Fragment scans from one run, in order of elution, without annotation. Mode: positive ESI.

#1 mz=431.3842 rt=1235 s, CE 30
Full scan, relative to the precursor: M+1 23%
mz Abund
81.070 55
83.086 33
107.967 100
163.149 31
228.196 26
247.790 25
249.899 28

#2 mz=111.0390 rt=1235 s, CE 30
mz Abund
78.999 21
88.005 100
97.010 13

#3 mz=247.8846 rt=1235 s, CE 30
mz Abund
107.967 100
129.090 4
162.907 16

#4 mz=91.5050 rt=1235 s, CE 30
mz Abund
52.019 73
59.931 12
65.026 7
74.907 7
79.997 17
88.005 7
89.002 100

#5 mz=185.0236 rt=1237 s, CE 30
mz Abund
84.960 11
98.962 3
99.969 11
116.972 18
117.980 100
127.975 3
139.988 7
140.996 3
143.959 10
143.996 5
161.970 17
162.007 4

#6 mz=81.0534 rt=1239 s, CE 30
mz Abund
54.034 19
56.965 62
70.013 2
74.976 1
79.018 2
79.054 2
81.053 100

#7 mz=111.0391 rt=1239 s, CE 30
mz Abund
78.999 16
88.005 100
97.010 14

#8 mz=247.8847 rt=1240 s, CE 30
mz Abund
60.066 4
106.128 4
107.967 100
162.907 16
184.890 7
225.043 5
228.185 5

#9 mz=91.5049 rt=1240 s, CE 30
mz Abund
52.019 61
59.931 9
65.026 5
79.997 17
88.004 6
89.002 100

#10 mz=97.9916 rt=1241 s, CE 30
mz Abund
56.965 41
57.935 7
79.055 8
81.070 100

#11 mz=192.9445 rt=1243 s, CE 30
mz Abund
79.893 3
95.085 3
107.967 100
133.100 4
137.096 10
151.950 4

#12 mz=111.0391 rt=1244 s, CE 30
mz Abund
78.999 20
88.005 100
97.010 14

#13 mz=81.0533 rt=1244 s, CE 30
mz Abund
54.034 9
54.042 2
56.965 69
70.013 3
79.018 3
79.054 2
81.053 100

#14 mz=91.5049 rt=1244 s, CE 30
mz Abund
52.019 67
59.931 12
65.026 6
79.997 16
80.060 4
89.002 100

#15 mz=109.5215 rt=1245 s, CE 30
mz Abund
67.055 43
77.999 100
86.993 64
87.005 70
105.004 44

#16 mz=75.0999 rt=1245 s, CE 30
mz Abund
57.053 3
65.111 2
72.028 3
75.100 100

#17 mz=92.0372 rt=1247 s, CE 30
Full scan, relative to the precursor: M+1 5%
mz Abund
52.019 100
58.975 4
59.930 13
65.026 10
79.997 9
89.002 86
92.037 17

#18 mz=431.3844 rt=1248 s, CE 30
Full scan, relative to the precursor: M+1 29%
mz Abund
81.070 50
95.086 49
102.101 28
107.967 100
135.911 27
163.123 27
182.902 29
184.168 29

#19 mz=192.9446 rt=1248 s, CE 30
mz Abund
51.078 3
92.947 3
107.967 100
119.085 3
135.118 3
137.097 8
175.148 5

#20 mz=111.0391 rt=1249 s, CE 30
mz Abund
78.999 22
88.005 100
97.010 14

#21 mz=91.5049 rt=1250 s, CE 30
mz Abund
52.019 70
59.930 17
65.026 6
77.888 5
79.997 31
89.002 100

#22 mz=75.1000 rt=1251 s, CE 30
mz Abund
50.559 2
57.053 4
63.023 3
64.935 3
66.914 2
71.832 2
72.028 3
75.100 100

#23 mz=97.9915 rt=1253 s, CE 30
mz Abund
52.987 7
56.965 40
79.054 11
81.070 100

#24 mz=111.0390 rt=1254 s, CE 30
mz Abund
78.999 23
88.005 100
97.010 14

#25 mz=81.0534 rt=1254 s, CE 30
mz Abund
53.039 2
54.034 14
56.965 60
70.013 3
79.018 3
79.054 1
81.053 100

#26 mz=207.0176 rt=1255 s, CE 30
mz Abund
74.000 16
84.061 18
115.964 100
161.100 25
165.992 41
184.002 17

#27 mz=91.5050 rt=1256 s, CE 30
mz Abund
52.019 65
59.930 10
65.026 8
66.021 5
79.976 5
79.997 17
88.005 7
89.002 100

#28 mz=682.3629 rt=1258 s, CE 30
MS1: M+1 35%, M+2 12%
mz Abund
107.967 58
166.055 57
546.510 52
561.872 67
637.308 100
648.627 68

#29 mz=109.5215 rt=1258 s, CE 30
mz Abund
67.054 50
67.935 44
68.983 32
77.999 100
82.014 42
86.993 84
87.004 83
100.025 54
105.003 55

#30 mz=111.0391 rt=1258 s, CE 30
mz Abund
78.999 22
88.005 100
97.010 14

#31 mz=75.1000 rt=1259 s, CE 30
mz Abund
50.067 2
57.053 2
58.029 2
72.028 3
75.100 100

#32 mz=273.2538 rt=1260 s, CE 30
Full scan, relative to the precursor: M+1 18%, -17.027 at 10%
mz Abund
55.016 22
84.960 49
221.156 31
228.197 100
273.257 24

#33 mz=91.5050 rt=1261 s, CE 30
mz Abund
52.019 67
59.930 17
65.026 6
79.997 20
89.002 100

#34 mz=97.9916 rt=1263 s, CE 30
mz Abund
56.965 29
57.935 8
81.070 100
93.126 10

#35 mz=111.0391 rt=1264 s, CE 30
mz Abund
78.999 20
88.005 100
97.010 15

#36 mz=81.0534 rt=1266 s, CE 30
mz Abund
54.034 12
56.965 59
70.013 2
79.019 3
79.054 1
81.053 100

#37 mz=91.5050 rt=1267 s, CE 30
mz Abund
52.019 69
59.931 10
65.026 7
79.997 19
86.942 5
88.005 6
89.002 100

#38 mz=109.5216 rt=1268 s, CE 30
mz Abund
67.054 40
67.935 40
77.999 100
82.014 44
86.001 37
86.993 76
87.004 53
100.024 65
105.004 68

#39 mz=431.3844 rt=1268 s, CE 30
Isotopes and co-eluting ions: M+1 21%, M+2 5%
mz Abund
79.006 31
81.070 62
107.967 100
109.101 36
175.149 33
228.196 43
248.718 34

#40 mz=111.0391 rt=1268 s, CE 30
mz Abund
78.999 24
88.005 100
97.010 13

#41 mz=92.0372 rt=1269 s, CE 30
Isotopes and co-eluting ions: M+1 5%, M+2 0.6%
mz Abund
52.019 100
59.931 9
65.026 10
67.950 5
79.997 24
89.002 74
90.001 7
92.037 17

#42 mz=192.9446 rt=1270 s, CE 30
mz Abund
70.887 3
107.967 100
109.101 4
137.096 12
147.117 3
151.950 4
175.149 7

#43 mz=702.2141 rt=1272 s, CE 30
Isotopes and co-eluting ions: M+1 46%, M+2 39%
mz Abund
73.047 53
91.058 25
107.967 20
149.045 16
223.064 36
225.043 31
281.049 17
285.010 54
297.082 17
299.062 50
355.069 100
359.030 41
371.101 65
429.087 61

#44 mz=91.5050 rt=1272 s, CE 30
mz Abund
52.019 51
59.931 13
65.026 4
70.954 4
79.997 15
88.005 5
89.002 100

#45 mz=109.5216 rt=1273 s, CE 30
mz Abund
67.054 32
67.935 28
68.982 37
86.993 74
87.004 100
94.030 30
100.024 55
105.004 40

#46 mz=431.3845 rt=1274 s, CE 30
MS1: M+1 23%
mz Abund
81.070 29
85.115 28
107.967 100
163.148 39
210.965 45

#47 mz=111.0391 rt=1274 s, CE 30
mz Abund
78.999 24
88.005 100
97.010 17

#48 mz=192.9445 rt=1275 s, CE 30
mz Abund
80.969 3
87.086 3
107.967 100
109.101 4
121.102 3
135.116 4
137.096 11
151.950 4
175.149 3

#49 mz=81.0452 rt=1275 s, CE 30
mz Abund
54.034 29
56.965 100
79.018 2
79.054 4

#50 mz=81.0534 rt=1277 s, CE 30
mz Abund
54.034 12
54.042 2
56.965 60
70.013 2
79.018 1
79.055 1
81.053 100

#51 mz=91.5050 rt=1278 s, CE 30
mz Abund
52.019 51
53.943 4
57.935 4
59.931 12
79.997 25
89.002 100

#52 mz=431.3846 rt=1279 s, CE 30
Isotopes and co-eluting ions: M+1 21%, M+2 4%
mz Abund
81.071 49
95.086 57
107.967 100
118.841 29
173.133 36
228.195 34

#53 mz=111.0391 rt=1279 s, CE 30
mz Abund
78.999 20
88.005 100
97.010 14

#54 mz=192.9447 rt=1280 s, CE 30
mz Abund
107.967 100
109.101 5
115.931 3
119.086 3
135.116 4
137.097 12
151.950 3
175.148 7

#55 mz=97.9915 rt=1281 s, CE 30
mz Abund
56.965 32
81.070 100

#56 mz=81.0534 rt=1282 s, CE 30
mz Abund
54.034 18
56.965 55
70.013 3
79.018 3
79.055 1
81.053 100

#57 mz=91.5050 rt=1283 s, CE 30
mz Abund
52.019 50
57.935 4
59.931 10
79.997 23
89.002 100

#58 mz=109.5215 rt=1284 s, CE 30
mz Abund
67.054 73
67.935 53
68.982 55
77.999 72
82.014 48
86.993 100
87.004 83
100.025 59
105.003 86

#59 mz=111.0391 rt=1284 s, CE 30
mz Abund
78.999 22
88.005 100
97.010 15

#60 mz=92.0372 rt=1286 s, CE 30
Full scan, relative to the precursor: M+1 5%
mz Abund
52.019 100
54.045 4
59.931 10
65.026 8
66.021 6
79.997 25
89.002 71
90.001 9
92.037 12

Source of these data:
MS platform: Thermo Q Exactive Orbitrap
Run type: pooled QC
Run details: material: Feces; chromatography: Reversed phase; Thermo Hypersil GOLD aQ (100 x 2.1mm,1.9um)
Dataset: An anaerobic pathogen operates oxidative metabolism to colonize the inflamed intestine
